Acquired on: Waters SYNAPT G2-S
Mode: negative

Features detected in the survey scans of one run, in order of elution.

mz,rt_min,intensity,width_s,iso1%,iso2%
441.174,6.73,5.8e3,17,-,-
300.126,6.73,5.8e3,17,-,-
459.221,6.73,5.5e3,24,34,25
363.164,6.73,5.1e3,25,-,-
487.253,6.73,4.8e3,29,28,-
423.143,6.73,1.9e3,42,-,-
435.222,6.79,2.6e4,20,-,-
481.205,6.79,2.6e4,15,25,-
497.237,6.79,1.5e4,24,-,-
193.035,6.79,1.1e4,15,-,-
387.165,6.79,8.0e3,15,-,-
505.264,6.79,8.0e3,29,-,-
269.139,6.79,7.1e3,20,-,-
457.205,6.79,5.5e3,34,26,-
413.180,6.79,5.4e3,37,23,-
405.211,6.79,3.4e3,20,21,-
280.622,6.79,3.2e3,46,-,-
441.137,6.79,3.0e3,24,-,-
532.310,6.79,2.9e3,32,-,-
294.134,6.79,2.7e3,25,-,-
415.231,6.79,2.6e3,29,-,-
211.133,6.79,2.5e3,15,-,-
271.154,6.79,1.6e3,29,-,-
391.232,6.79,1.5e3,17,-,-
499.252,6.79,1.5e3,53,38,-
222.113,6.87,3.1e5,20,-,-
427.196,6.87,1.8e4,20,22,-
565.299,6.87,1.7e4,20,29,-
297.181,6.87,9.3e3,25,-,-
227.128,6.87,7.3e3,24,-,-
419.191,6.87,4.6e3,24,-,-
169.123,6.87,3.5e3,25,-,-
497.200,6.87,2.7e3,17,-,-
495.184,6.87,2.4e3,20,-,-
232.059,6.87,1.8e3,24,-,-
331.175,6.92,1.4e5,17,-,-
367.139,6.92,2.8e4,13,-,-
495.221,6.92,1.5e4,17,-,-
511.216,6.92,1.2e4,13,-,-
399.162,6.92,1.2e4,25,-,-
469.225,6.92,9.9e3,17,-,-
463.232,6.92,5.7e3,12,34,-
568.319,6.92,5.4e3,29,-,-
583.309,6.92,4.3e3,24,-,-
251.128,6.92,3.9e3,12,-,-
299.148,6.92,3.0e3,17,-,-
288.615,6.92,2.5e3,12,-,-
446.289,6.92,2.4e3,20,-,-
239.128,6.92,2.1e3,33,-,-
479.189,6.92,1.9e3,74,-,-
511.289,7.01,8.2e4,17,26,-
345.154,7.01,2.1e4,13,18,-
417.211,7.01,2.1e4,17,23,-
624.336,7.01,1.2e4,17,-,-
287.611,7.01,9.6e3,22,30,-
413.141,7.01,6.1e3,17,-,-
226.145,7.01,4.9e3,17,-,-
441.211,7.01,4.2e3,25,-,-
439.195,7.01,4.0e3,36,21,-
229.144,7.01,3.5e3,17,-,-
392.117,7.01,1.7e3,20,-,-
343.175,7.01,1.6e3,20,-,-
405.250,7.01,1.6e3,17,-,-
443.154,7.06,3.9e5,12,-,-
528.261,7.06,9.1e4,13,28,-
461.237,7.06,2.6e4,17,-,-
193.035,7.06,1.4e4,17,-,-
509.236,7.06,8.7e3,17,27,-
627.372,7.06,7.8e3,17,36,-
551.246,7.06,4.3e3,17,-,-
483.220,7.06,4.2e3,45,-,-
238.077,7.06,2.7e3,24,29,-
517.300,7.06,1.9e3,25,32,-
445.242,7.06,1.7e3,40,-,-
353.232,7.06,1.7e3,25,-,-
465.248,7.14,3.2e5,15,-,-
413.217,7.14,7.8e4,15,22,-
533.235,7.14,3.1e4,20,-,-
369.154,7.14,1.4e4,12,-,-
389.180,7.14,1.0e4,20,-,-
455.226,7.14,6.0e3,15,20,-
437.142,7.14,5.3e3,12,-,-
457.167,7.14,3.2e3,12,-,-
193.123,7.14,2.7e3,25,-,-
285.170,7.14,2.6e3,15,-,-
421.225,7.14,2.5e3,37,46,-
301.165,7.20,7.1e3,20,-,-
607.347,7.20,4.6e3,20,32,-
323.147,7.20,2.4e3,25,-,-
495.258,7.20,1.8e3,32,28,-
369.173,7.26,1.4e5,12,-,-
471.241,7.26,5.1e4,12,-,-
510.251,7.26,1.1e4,12,43,14
371.171,7.26,1.0e4,15,-,-
473.239,7.26,4.9e3,15,-,-
224.062,7.26,4.3e3,28,29,-
297.170,7.26,1.9e3,29,-,-
347.170,7.26,1.7e3,20,-,-
183.139,7.34,3.2e3,20,-,-
333.191,7.34,2.8e3,24,-,-
